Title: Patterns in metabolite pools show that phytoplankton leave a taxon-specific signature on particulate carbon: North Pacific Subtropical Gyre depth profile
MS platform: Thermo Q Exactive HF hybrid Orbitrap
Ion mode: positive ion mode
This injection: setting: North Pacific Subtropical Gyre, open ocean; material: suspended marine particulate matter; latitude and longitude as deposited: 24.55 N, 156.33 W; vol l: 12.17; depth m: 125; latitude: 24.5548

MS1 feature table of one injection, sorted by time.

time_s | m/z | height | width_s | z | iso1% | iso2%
204 | 138.066 | 1.4e5 | 192 | - | - | -
204 | 95.061 | 1.0e5 | 161 | - | - | -
204 | 136.087 | 7.6e4 | 182 | - | - | -
204 | 126.066 | 6.8e4 | 170 | - | - | -
204 | 214.115 | 3.5e4 | 11 | - | - | -
204 | 163.039 | 2.0e5 | 7 | 1 | 9 | -
204 | 110.522 | 5.1e4 | 4 | - | - | -
205 | 433.532 | 5.7e4 | 27 | - | - | -
206 | 433.030 | 1.9e5 | 47 | - | - | -
206 | 206.140 | 4.2e4 | 46 | - | - | -
206 | 129.122 | 3.1e4 | 141 | - | - | -
207 | 154.098 | 9.1e4 | 155 | - | - | -
207 | 118.069 | 3.6e4 | 3 | - | - | -
207 | 185.104 | 3.6e4 | 141 | - | - | -
207 | 109.077 | 3.6e5 | 180 | - | - | -
207 | 99.092 | 2.1e5 | 174 | - | - | -
207 | 169.145 | 1.2e5 | 163 | - | - | -
207 | 144.077 | 8.8e4 | 168 | - | - | -
208 | 110.522 | 5.8e4 | 1 | - | - | -
208 | 327.175 | 3.9e4 | 6 | - | - | -
208 | 388.216 | 3.7e4 | 5 | 3 | 76 | -
208 | 213.149 | 3.3e4 | 5 | - | - | -
209 | 214.115 | 3.2e4 | 2 | - | - | -
209 | 491.259 | 4.3e4 | 7 | - | - | -
210 | 118.087 | 1.8e5 | 1 | - | - | -
210 | 490.757 | 8.3e4 | 6 | - | - | -
210 | 138.055 | 3.6e4 | 4 | - | - | -
211 | 97.065 | 5.0e4 | 77 | - | - | -
211 | 171.138 | 2.3e5 | 4 | 1 | 10 | 8
211 | 154.134 | 5.6e4 | 146 | - | - | -
211 | 120.024 | 5.2e4 | 181 | - | - | -
211 | 125.091 | 5.2e4 | 167 | - | - | -
212 | 211.131 | 6.6e4 | 3 | - | - | -
213 | 141.077 | 3.0e4 | 119 | - | - | -
213 | 181.109 | 8.6e4 | 135 | - | - | -
213 | 488.728 | 2.7e5 | 4 | 2 | 48 | -
213 | 167.129 | 1.9e5 | 153 | 1 | 10 | -
213 | 112.087 | 1.8e5 | 178 | - | - | -
213 | 138.103 | 1.8e5 | 135 | - | - | -
213 | 183.124 | 9.9e4 | 144 | - | - | -
213 | 141.114 | 5.2e4 | 176 | - | - | -
213 | 418.553 | 3.9e4 | 5 | - | - | -
213 | 214.115 | 3.5e4 | 7 | - | - | -
213 | 137.108 | 3.2e4 | 125 | - | - | -
213 | 171.124 | 3.1e4 | 115 | - | - | -
213 | 180.124 | 3.0e4 | 118 | - | - | -
214 | 150.103 | 1.5e5 | 162 | - | - | -
214 | 152.118 | 1.1e5 | 175 | - | - | -
214 | 114.103 | 5.6e4 | 128 | - | - | -
214 | 169.109 | 4.9e4 | 127 | - | - | -
214 | 481.775 | 4.5e4 | 5 | 2 | 55 | -
214 | 343.137 | 3.4e4 | 5 | - | - | -
215 | 511.241 | 1.1e5 | 4 | 1 | 30 | -
215 | 271.118 | 7.4e4 | 14 | - | - | -
215 | 334.186 | 4.0e4 | 8 | - | - | -
216 | 178.109 | 3.5e4 | 123 | - | - | -
217 | 273.167 | 1.2e5 | 8 | 1 | 18 | -
217 | 251.186 | 7.2e4 | 9 | - | - | -
217 | 153.114 | 6.5e4 | 76 | - | - | -
217 | 110.522 | 6.4e4 | 10 | - | - | -
217 | 432.281 | 1.0e5 | 3 | 1 | 18 | -
217 | 437.236 | 3.0e4 | 3 | - | - | -
217 | 279.171 | 3.0e4 | 5 | - | - | -
217 | 163.098 | 5.9e4 | 167 | - | - | -
217 | 415.254 | 5.8e4 | 3 | - | - | -
217 | 123.092 | 4.0e4 | 158 | - | - | -
217 | 125.108 | 3.0e4 | 159 | - | - | -
218 | 139.098 | 2.1e5 | 169 | - | - | -
218 | 130.098 | 1.3e5 | 158 | - | - | -
218 | 128.082 | 1.2e5 | 170 | - | - | -
218 | 127.106 | 8.5e4 | 177 | - | - | -
218 | 140.118 | 7.3e4 | 145 | - | - | -
218 | 460.312 | 3.3e4 | 4 | - | - | -
218 | 165.114 | 1.5e5 | 154 | - | - | -
218 | 344.707 | 3.9e4 | 3 | - | - | -
218 | 316.223 | 3.1e4 | 7 | - | - | -
218 | 167.093 | 3.7e4 | 162 | - | - | -
219 | 473.778 | 9.4e4 | 6 | 2 | 46 | -
220 | 206.045 | 3.0e5 | 4 | 1 | 10 | -
220 | 110.522 | 7.3e4 | 5 | - | - | -
221 | 195.088 | 1.3e5 | 253 | - | - | -
221 | 241.105 | 1.3e5 | 4 | - | - | -
221 | 214.115 | 3.4e4 | 7 | - | - | -
221 | 122.072 | 2.8e5 | 189 | - | - | -
221 | 151.098 | 5.6e4 | 75 | - | - | -
221 | 389.142 | 4.0e4 | 4 | - | - | -
221 | 264.181 | 3.4e4 | 3 | - | - | -
222 | 425.719 | 4.5e4 | 4 | 2 | 44 | -
222 | 446.260 | 4.5e4 | 3 | - | - | -
222 | 373.683 | 4.2e4 | 4 | - | - | -
223 | 250.180 | 1.6e5 | 4 | 1 | 18 | -
223 | 285.205 | 8.1e4 | 4 | - | - | -
223 | 416.249 | 2.5e5 | 3 | 1 | 18 | -
223 | 421.205 | 2.2e5 | 3 | 1 | 17 | -
223 | 399.223 | 1.3e5 | 3 | 1 | 19 | -
223 | 434.215 | 3.4e4 | 3 | 3 | 82 | -
224 | 444.281 | 9.0e4 | 3 | - | - | -
224 | 593.316 | 5.9e4 | 3 | 2 | 58 | -
224 | 373.148 | 3.0e4 | 4 | - | - | -
224 | 110.522 | 7.3e4 | 1 | - | - | -
